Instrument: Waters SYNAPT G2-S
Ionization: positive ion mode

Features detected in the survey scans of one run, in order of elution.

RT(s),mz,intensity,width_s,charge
710,779.4977,3.0e3,25,-
710,822.5224,2.9e3,41,-
710,670.4328,2.4e3,25,-
710,673.4203,2.3e3,41,-
710,740.0754,2.2e3,22,-
710,709.1043,2.1e3,37,-
710,694.1027,2.1e3,20,-
713,741.4684,3.8e3,49,-
713,665.4155,3.6e3,22,-
713,794.5096,3.6e3,24,-
713,729.9631,2.7e3,61,-
713,708.9414,2.4e3,24,-
713,708.2778,2.4e3,32,-
718,761.4678,2.8e3,46,-
718,778.6977,1.7e3,32,-
722,789.5094,2.4e3,61,-
722,683.6010,1.7e3,61,-
722,726.2921,1.7e3,24,-
722,803.5199,1.6e3,24,-
722,814.5102,1.5e3,49,-
726,684.4338,2.9e3,29,-
726,770.4726,2.6e3,49,-
726,704.4455,2.6e3,41,-
726,797.5010,2.5e3,49,-
726,728.2741,2.4e3,49,-
726,845.5408,2.1e3,37,-
726,726.1167,1.8e3,29,-
726,719.4717,1.6e3,20,-
730,675.4329,2.8e3,46,-
734,768.4835,2.6e3,46,-
734,778.4951,2.4e3,66,-
734,677.4180,2.0e3,54,-
734,844.5336,2.0e3,58,-
734,710.4358,1.6e3,54,-
734,725.1200,1.5e3,25,-
738,777.4925,2.5e3,50,-
738,707.9542,2.2e3,20,-
738,831.5176,1.3e3,29,-
742,731.4648,2.5e3,46,-
742,738.4849,1.9e3,49,-
742,698.4317,1.5e3,41,-
742,703.1126,1.5e3,32,-
742,734.9577,1.2e3,42,-
747,694.4391,3.0e3,34,-
747,692.4470,2.2e3,49,-
747,802.4948,2.1e3,37,-
747,664.4247,1.8e3,36,-
747,827.5168,1.6e3,49,-
747,804.5066,1.5e3,49,-
750,712.9498,1.3e3,20,-
755,718.4509,3.2e3,37,-
755,735.4653,2.3e3,53,2
755,697.4425,2.1e3,20,-
755,710.4609,1.8e3,37,-
755,800.5116,1.6e3,20,-
755,751.9731,1.4e3,46,-
755,378.8982,1.3e3,24,-
755,765.4881,1.3e3,29,-
755,722.4446,1.3e3,49,-
759,797.4941,2.2e3,46,-
759,753.4649,1.8e3,49,-
759,837.5200,1.8e3,61,-
759,731.4503,1.7e3,37,-
759,710.7836,1.7e3,25,-
759,732.4498,1.5e3,34,-
759,769.8165,1.5e3,32,-
762,702.4439,2.2e3,46,-
762,829.5296,1.5e3,37,-
762,317.1189,1.2e3,37,-
762,215.1250,1.1e3,32,-
767,784.4949,2.3e3,29,-
767,777.5030,2.0e3,36,-
767,741.4797,1.5e3,20,-
767,171.1489,1.3e3,29,-
767,734.9739,1.3e3,29,-
771,730.9619,1.8e3,58,-
771,123.0917,1.0e3,24,-
776,733.4718,2.9e3,32,-
776,217.1039,2.5e3,95,-
776,273.1659,1.0e3,25,-
779,763.4870,2.2e3,66,-
779,745.4809,1.5e3,20,-
779,835.5303,1.4e3,25,-
784,788.5005,1.4e3,24,-
784,766.4951,1.4e3,32,-
791,728.4626,2.1e3,25,-
800,158.9638,4.1e3,33,-
800,820.5200,2.8e3,22,-
800,755.1250,1.6e3,33,-
804,813.5075,4.1e3,24,-
804,826.5147,4.1e3,17,-
804,821.5132,4.0e3,26,-
804,754.4657,4.0e3,17,-
804,679.4203,3.7e3,12,-
804,701.9298,3.6e3,12,-
804,704.5409,3.6e3,33,-
804,726.9405,3.5e3,24,-
804,793.5002,3.4e3,99,-
804,719.4590,3.3e3,17,-
808,779.4850,2.8e3,29,-
813,125.9861,3.4e3,20,-
817,100.9327,1.3e3,20,-
817,116.9728,1.1e3,15,-
820,184.8845,2.2e3,20,-
820,197.9154,1.0e3,20,-
820,273.8556,7.7e2,25,-
825,242.8888,2.6e3,13,-
825,156.8900,2.0e3,20,-
825,229.8589,5.3e2,21,-
825,240.8906,4.0e2,53,-
829,133.9279,2.5e3,20,-
829,293.8532,1.1e3,12,-
829,138.9634,8.2e2,43,-
829,192.9205,3.7e2,28,-
829,212.8817,2.7e2,36,-
829,159.9694,1.9e2,23,-
833,217.8597,1.8e3,28,-
833,295.8361,9.4e2,44,-
833,173.8685,7.7e2,25,-
833,209.9400,7.0e2,16,-
833,363.7907,4.8e2,16,-
833,235.8708,4.6e2,36,-
833,140.9928,3.6e2,53,-
833,115.9395,3.6e2,28,-
833,104.9577,3.4e2,45,-
833,231.9590,3.0e2,25,-
833,305.8653,2.4e2,28,-
837,172.9766,1.6e3,45,-
837,159.9565,8.7e2,60,-
837,193.9336,6.3e2,23,-
837,408.7864,6.1e2,33,-
837,149.9570,5.4e2,25,-
837,136.4626,4.3e2,49,-
837,231.8940,4.1e2,40,-
837,355.8003,3.7e2,23,-
837,189.9463,3.6e2,20,-
837,347.8143,3.4e2,32,-
837,224.9077,3.2e2,28,-
837,153.9180,2.8e2,32,-
837,121.9588,2.8e2,36,-
837,220.9201,2.7e2,32,-
837,151.9444,2.7e2,44,-
842,234.8618,2.1e3,41,-
842,258.8843,1.5e3,40,-
842,131.9503,1.4e3,41,-
842,411.7539,1.3e3,48,-
842,135.9923,1.3e3,53,-
842,172.8615,1.1e3,36,-
842,367.8256,1.1e3,59,-
842,303.8825,1.1e3,36,-
842,229.8824,4.1e2,16,-
842,239.3532,4.1e2,28,-
842,187.4053,3.5e2,36,-
842,189.9361,3.3e2,36,-
842,201.9066,2.8e2,28,-
842,248.8902,1.7e2,36,-
845,412.7571,7.5e2,33,-
845,171.4194,6.5e2,20,-
845,276.8843,6.1e2,43,-
845,173.8693,6.1e2,23,-
845,453.7802,6.1e2,31,-
845,280.8666,4.0e2,53,-
845,199.9407,3.3e2,25,-
845,259.8660,2.5e2,28,-
845,190.8727,2.4e2,36,-
845,261.8526,2.2e2,36,-
848,270.9091,1.3e3,25,-
848,246.8947,6.7e2,41,-
848,131.9672,6.4e2,28,-
848,226.3909,4.8e2,43,-
848,149.9537,4.6e2,33,-
848,168.9250,4.4e2,40,-
848,392.8125,4.3e2,36,-
848,174.9367,4.1e2,25,-
848,122.9680,3.9e2,15,-
848,233.8770,3.1e2,36,-
848,220.3830,2.3e2,36,-
853,252.8936,4.2e2,40,-
853,263.8569,3.9e2,28,-
853,131.9705,3.6e2,36,-
853,210.9401,3.6e2,51,-
853,131.9625,3.2e2,31,-
853,157.8968,3.0e2,35,-
853,334.8180,2.9e2,40,-
853,177.9212,2.4e2,35,-
853,227.9353,2.0e2,23,-
857,219.8974,8.7e2,45,-
857,140.0680,8.2e2,36,-
857,110.9611,5.4e2,48,-
857,260.8842,3.3e2,20,-
857,368.8317,3.2e2,28,-
857,278.8400,2.2e2,36,-
861,309.8377,3.8e2,43,-
861,270.9157,3.0e2,48,-
861,386.8350,2.4e2,35,-
861,248.3569,2.4e2,16,-
865,251.9057,4.6e2,56,-
865,339.8266,3.9e2,43,-
865,328.8733,2.5e2,31,-
870,189.9388,3.8e2,28,-
870,242.8878,2.9e2,15,-
870,269.8762,1.5e2,28,-
876,232.8670,1.3e2,15,-
881,190.9530,3.2e2,56,-
